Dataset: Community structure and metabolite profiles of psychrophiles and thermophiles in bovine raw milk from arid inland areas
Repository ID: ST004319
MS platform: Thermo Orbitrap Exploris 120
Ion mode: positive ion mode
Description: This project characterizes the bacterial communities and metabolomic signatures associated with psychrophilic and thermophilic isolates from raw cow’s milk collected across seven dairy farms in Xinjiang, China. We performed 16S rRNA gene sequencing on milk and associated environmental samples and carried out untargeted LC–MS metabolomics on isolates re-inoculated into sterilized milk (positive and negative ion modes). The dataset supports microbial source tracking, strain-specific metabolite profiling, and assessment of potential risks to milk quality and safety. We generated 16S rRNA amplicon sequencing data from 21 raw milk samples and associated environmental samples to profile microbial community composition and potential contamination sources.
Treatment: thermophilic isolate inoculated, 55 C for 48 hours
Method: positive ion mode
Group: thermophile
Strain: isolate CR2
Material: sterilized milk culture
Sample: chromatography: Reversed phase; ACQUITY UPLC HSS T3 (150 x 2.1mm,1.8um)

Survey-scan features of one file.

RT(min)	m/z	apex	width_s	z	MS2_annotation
6.48	523.361	5.5e7	7	1
6.48	501.379	1.3e7	7	1	C28H53O7+
6.48	325.322	1.2e7	7	1
6.48	546.437	2.8e6	8	1
6.48	518.406	8.1e6	7	1	C28H56NO7+
6.48	483.368	1.5e6	7	-
6.48	269.248	7.5e5	5	-
6.48	451.231	7.1e5	2	-
6.49	231.151	9.5e5	6	-
6.51	326.378	8.5e5	3	-
6.51	338.369	5.8e5	5	-
6.52	468.442	1.6e7	2	1
6.52	235.170	5.6e6	3	1
6.52	295.227	1.3e6	3	1	C18H31O3+
6.52	277.217	9.5e5	3	1
6.53	576.508	1.3e6	63	-
6.53	204.138	1.2e6	3	-
6.53	512.468	1.1e6	2	1	C31H62NO4+
6.53	249.185	2.8e6	3	1	C16H25O2+
6.60	193.159	6.8e5	3	-
6.61	414.358	1.0e6	3	1	C24H48NO4+
6.61	365.136	5.4e6	4	1
6.61	163.076	1.1e6	4	1	C10H11O2+
6.62	519.140	7.2e5	36	-
6.63	368.426	9.8e5	3	1
6.63	396.421	6.9e5	3	1
6.65	554.443	8.4e5	2	1	C32H60NO6+
6.66	969.396	6.3e5	3	1
6.67	568.458	3.5e6	2	1	C33H62NO6+
6.67	219.175	1.4e6	3	1	C15H23O+
6.67	410.436	9.4e5	3	1
6.68	110.020	6.3e6	11	-
6.68	347.128	6.5e5	2	-
6.69	266.248	6.7e5	5	1
6.69	381.207	8.3e5	4	1
6.71	310.311	2.5e7	6	1
6.71	312.363	2.3e6	6	1
6.72	406.281	3.1e6	3	1
6.72	429.322	2.7e6	5	1	C24H45O6+
6.72	474.380	6.1e5	6	1
6.72	383.205	2.9e7	3	1
6.72	361.223	8.5e6	2	1	Tributyl citrate, C18H32O7 [M+H]+
6.72	378.249	1.8e6	3	1
6.72	593.363	1.2e6	15	-
6.72	259.154	1.2e6	2	1	C13H23O5+
6.72	743.420	6.4e5	2	1
6.72	446.348	3.2e6	6	1	C24H48NO6+
6.72	269.248	7.6e5	7	1
6.73	451.304	8.2e6	6	1	C24H44NaO6+
6.75	536.166	3.4e6	34	1
6.75	728.567	9.3e5	13	-
6.75	692.522	8.8e5	23	1
6.76	758.570	2.8e6	63	1	PC 34:2, C42H80NO8P [M+H]+
6.76	690.507	2.2e6	28	-	C37H73NO8P+
6.76	111.020	1.9e6	7	-
6.76	575.504	3.0e6	62	-	C37H67O4+
6.76	673.481	2.9e6	60	-	C37H69O8P [M+H]+
6.76	675.495	8.8e5	29	-
6.76	326.633	7.9e5	2	2
6.77	279.160	3.5e7	3	1
6.77	149.024	2.7e7	3	1
6.77	205.086	1.5e7	3	1
6.77	208.070	2.4e6	3	2
6.77	306.119	2.0e6	2	2
6.77	346.197	7.3e5	3	2
6.77	180.038	7.0e5	3	-
6.77	318.043	7.5e5	3	-
6.78	577.520	1.1e6	61	-
6.78	248.148	9.3e5	7	-
6.78	674.484	1.3e6	58	-
6.78	549.344	9.8e5	3	1
6.78	551.504	7.7e5	34	1	C35H67O4+
6.79	326.379	1.5e6	6	-	C22H48N+
6.79	691.511	8.8e5	28	-
6.79	639.282	8.1e5	2	1
6.82	113.964	1.7e6	10	-
6.82	109.022	8.5e5	30	-
6.82	788.616	6.1e5	55	-	PC 36:1, C44H86NO8P [M+H]+
6.82	709.450	1.8e7	7	1
6.82	426.468	1.2e6	5	-
6.82	340.359	7.3e5	9	-
6.85	704.495	4.4e6	6	1
6.85	113.964	2.0e6	29	-
6.85	538.165	1.2e6	28	-
6.85	110.522	1.1e6	28	-
6.85	324.327	1.1e6	8	1	C21H42NO+
6.85	534.349	7.6e5	14	-
6.87	420.218	6.3e5	3	-
6.88	110.020	1.2e7	19	-
6.89	349.274	1.4e6	5	1	C22H37O3+
6.90	272.259	8.9e5	12	1
6.92	228.233	1.2e6	2	1
6.93	381.207	6.9e5	3	1
6.94	651.409	2.3e6	5	1
6.94	396.457	6.6e5	3	1
6.94	628.400	3.7e6	13	1
6.94	646.453	9.2e5	5	1
6.95	454.260	1.1e6	3	1
6.95	454.499	6.8e5	12	1
6.96	111.020	3.0e6	12	-
